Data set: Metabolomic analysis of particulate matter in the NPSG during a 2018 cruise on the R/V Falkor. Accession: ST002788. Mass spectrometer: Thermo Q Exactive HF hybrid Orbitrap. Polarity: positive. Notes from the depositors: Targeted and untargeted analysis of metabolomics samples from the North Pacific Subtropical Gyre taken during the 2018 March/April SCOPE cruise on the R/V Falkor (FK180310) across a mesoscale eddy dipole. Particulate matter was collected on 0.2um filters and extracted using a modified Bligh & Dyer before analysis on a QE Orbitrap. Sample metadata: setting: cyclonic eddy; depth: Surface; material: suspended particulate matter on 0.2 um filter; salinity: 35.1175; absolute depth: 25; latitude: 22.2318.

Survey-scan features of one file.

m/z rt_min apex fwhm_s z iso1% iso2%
597.959 13.27 1.6e5 26 - - -
140.082 13.27 1.6e5 9 - - -
813.905 13.27 1.5e5 21 - - -
84.056 13.27 1.2e5 31 - - -
220.024 13.27 1.1e5 53 - - -
266.223 13.27 8.2e4 135 - - -
210.113 13.27 7.7e4 311 - - -
280.958 13.27 7.4e4 44 - - -
229.107 13.27 6.7e4 9 - - -
340.945 13.27 6.2e4 44 - - -
165.114 13.27 6.0e4 10 - - -
163.075 13.27 5.0e4 4 - - -
482.967 13.29 1.5e5 27 - - -
702.856 13.29 1.3e5 24 - - -
815.854 13.29 1.1e5 33 - - -
223.133 13.29 1.0e5 121 - - -
585.863 13.29 8.7e4 25 - - -
95.546 13.29 8.6e4 23 - - -
828.881 13.29 7.6e4 22 - - -
680.884 13.29 7.4e4 15 - - -
177.091 13.29 5.7e4 9 - - -
281.920 13.29 4.5e4 7 - - -
241.003 13.30 1.4e5 46 - - -
267.159 13.30 1.0e5 265 - - -
409.969 13.30 8.9e4 40 - - -
177.948 13.30 8.8e4 59 - - -
498.863 13.30 8.2e4 27 - - -
131.070 13.30 5.5e4 8 - - -
191.107 13.30 5.1e4 15 - - -
332.207 13.30 4.6e4 5 - - -
461.928 13.32 1.7e5 36 1 41 -
497.866 13.32 9.3e4 34 - - -
235.950 13.32 9.3e4 44 - - -
364.962 13.32 6.6e4 7 - - -
263.994 13.32 6.5e4 12 - - -
90.092 13.32 6.1e4 7 - - -
610.863 13.32 6.1e4 13 - - -
183.138 13.32 5.3e4 6 - - -
247.025 13.33 9.2e4 57 - - -
163.112 13.33 7.8e4 323 - - -
423.899 13.33 6.9e4 26 - - -
325.201 13.33 6.7e4 9 - - -
397.914 13.33 5.0e4 15 - - -
183.034 13.34 6.4e4 7 - - -
222.008 13.36 2.1e5 57 - - -
477.906 13.36 1.3e5 41 - - -
251.985 13.36 1.2e5 64 - - -
108.081 13.36 6.5e4 26 - - -
98.069 13.36 5.2e4 8 - - -
159.017 13.36 5.1e4 12 - - -
179.981 13.38 7.9e4 55 - - -
168.102 13.38 7.6e4 355 - - -
179.010 13.39 1.1e5 35 - - -
91.030 13.39 5.8e4 8 - - -
137.060 13.39 4.8e4 8 - - -
224.128 13.41 7.4e4 125 - - -
161.096 13.41 6.3e4 178 - - -
381.971 13.42 5.6e4 24 - - -
225.148 13.42 5.0e4 22 - - -
274.274 13.44 8.3e4 122 - - -
115.557 13.44 7.2e4 28 - - -
365.958 13.44 6.4e4 45 - - -
239.164 13.44 6.4e4 209 - - -
165.127 13.44 5.7e4 4 - - -
214.144 13.44 5.0e4 7 - - -
84.045 13.45 5.1e4 10 - - -
297.170 13.45 5.1e4 6 - - -
219.978 13.45 4.7e4 9 - - -
302.196 13.47 7.1e4 238 - - -
396.914 13.48 2.6e5 55 - - -
109.076 13.48 1.7e5 6 - - -
379.938 13.48 1.0e5 61 - - -
110.060 13.48 9.6e4 456 - - -
241.107 13.48 8.1e4 85 - - -
327.180 13.48 4.9e4 7 - - -
98.061 13.50 7.7e4 138 - - -
245.139 13.50 6.6e4 43 - - -
346.222 13.50 5.6e4 6 - - -
228.159 13.50 5.6e4 16 - - -
184.105 13.50 5.2e4 7 - - -
386.931 13.51 1.3e5 42 - - -
183.034 13.51 5.3e4 4 - - -
261.005 13.53 1.4e5 58 - - -
261.997 13.53 1.2e5 57 - - -
167.154 13.53 7.5e4 355 - - -
242.139 13.53 6.6e4 160 - - -
196.133 13.53 6.2e4 8 - - -
97.040 13.53 5.2e4 17 - - -
286.165 13.53 4.7e4 9 - - -
236.985 13.54 2.6e5 55 - - -
283.154 13.54 1.0e5 265 - - -
423.899 13.54 5.6e4 15 - - -
140.107 13.54 5.0e4 11 - - -
182.045 13.56 5.7e4 33 - - -
145.986 13.57 1.6e5 581 - - -
139.123 13.59 2.2e5 593 - - -
213.149 13.59 1.1e5 326 - - -
385.935 13.59 1.0e5 48 - - -
177.091 13.59 6.8e4 133 - - -
154.123 13.59 6.6e4 22 - - -
226.107 13.59 6.0e4 69 - - -
185.154 13.59 5.6e4 8 - - -
364.197 13.59 5.4e4 10 - - -
364.962 13.60 5.6e4 29 - - -
226.144 13.62 5.7e4 22 - - -
91.030 13.62 4.5e4 12 - - -
142.939 13.63 4.7e4 30 - - -
384.934 13.65 2.9e5 63 - - -
363.960 13.65 1.9e5 62 - - -
322.947 13.65 1.5e5 64 - - -
183.138 13.65 5.8e4 230 - - -
228.131 13.65 5.7e4 45 - - -
191.107 13.65 5.5e4 59 - - -
222.149 13.65 4.9e4 6 - - -
290.196 13.65 4.8e4 4 - - -
398.911 13.66 7.1e4 50 - - -
273.133 13.66 6.4e4 215 - - -
306.155 13.66 5.6e4 160 - - -
354.940 13.66 4.7e4 6 - - -
175.112 13.66 4.3e4 12 - - -
400.912 13.68 6.8e4 41 - - -
420.259 13.68 4.4e4 7 - - -
98.069 13.70 5.1e4 15 - - -
219.978 13.70 4.5e4 11 - - -
281.920 13.71 8.2e4 36 - - -
149.133 13.71 4.7e4 33 - - -
140.107 13.71 4.5e4 96 - - -
143.154 13.73 5.5e4 5 - - -
418.244 13.73 4.5e4 5 - - -
278.212 13.76 5.0e4 104 - - -
271.190 13.76 4.7e4 12 - - -
194.085 13.77 1.0e5 70 - - -
154.123 13.77 4.1e4 8 - - -
95.049 13.79 8.7e4 9 - - -
341.196 13.79 6.8e4 265 - - -
198.149 13.79 6.4e4 165 - - -
391.284 13.79 5.9e4 31 - - -
185.154 13.79 5.5e4 52 - - -
225.980 13.79 5.3e4 9 - - -
223.097 13.79 4.0e4 8 - - -
153.091 13.80 2.6e5 581 - - -
112.076 13.80 2.6e5 452 - - -
188.128 13.80 1.4e5 392 - - -
239.128 13.80 1.1e5 351 - - -
271.154 13.80 1.0e5 362 - - -
280.263 13.80 1.0e5 111 - - -
218.139 13.80 8.3e4 125 - - -
320.170 13.80 7.9e4 218 - - -
229.107 13.80 5.1e4 37 - - -
295.191 13.80 4.3e4 18 - - -
348.967 13.82 2.3e5 32 1 35 30
214.144 13.82 6.2e4 74 - - -
151.148 13.82 6.1e4 272 - - -
172.097 13.82 5.8e4 284 - - -
209.154 13.82 5.6e4 213 - - -
225.149 13.82 5.1e4 147 - - -
223.023 13.82 5.1e4 11 - - -
148.060 13.82 5.1e4 19 - - -
273.170 13.82 4.2e4 9 - - -
242.977 13.83 1.6e5 42 1 28 -
199.097 13.83 1.5e5 400 - - -
226.180 13.83 9.8e4 40 - - -
207.073 13.83 7.2e4 153 - - -
374.217 13.83 5.4e4 118 - - -
277.199 13.83 5.2e4 21 - - -
350.181 13.83 4.8e4 111 - - -
152.082 13.83 4.4e4 30 - - -
299.981 13.85 1.9e5 52 - - -
244.155 13.85 1.2e5 330 - - -
304.978 13.85 8.2e4 37 - - -
269.175 13.85 6.9e4 344 - - -
332.170 13.85 5.5e4 114 - - -
202.108 13.85 4.6e4 4 - - -
308.171 13.86 1.0e5 238 - - -
255.123 13.86 9.9e4 323 - - -
153.127 13.86 5.2e4 57 - - -
285.133 13.86 5.0e4 6 - - -
184.105 13.86 4.9e4 26 - - -
207.138 13.86 4.7e4 63 - - -
115.557 13.86 4.6e4 19 - - -
149.117 13.86 4.3e4 7 - - -
258.955 13.88 1.2e5 52 - - -
327.994 13.88 8.7e4 38 - - -
390.212 13.88 5.7e4 150 - - -
141.091 13.89 2.2e5 532 - - -
239.139 13.89 1.9e5 236 - - -
197.117 13.89 1.6e5 254 - - -
107.086 13.89 1.4e5 482 - - -
213.112 13.89 1.3e5 326 - - -
264.144 13.89 8.7e4 236 - - -
131.070 13.89 7.5e4 267 - - -
121.065 13.89 7.1e4 199 - - -
297.170 13.89 6.3e4 84 - - -
382.244 13.89 5.9e4 202 - - -
272.149 13.89 5.7e4 20 - - -
285.030 13.89 5.6e4 19 - - -
228.160 13.89 5.2e4 161 - - -
137.060 13.89 5.1e4 200 - - -
179.143 13.89 5.0e4 90 - - -
286.967 13.89 4.3e4 11 - - -
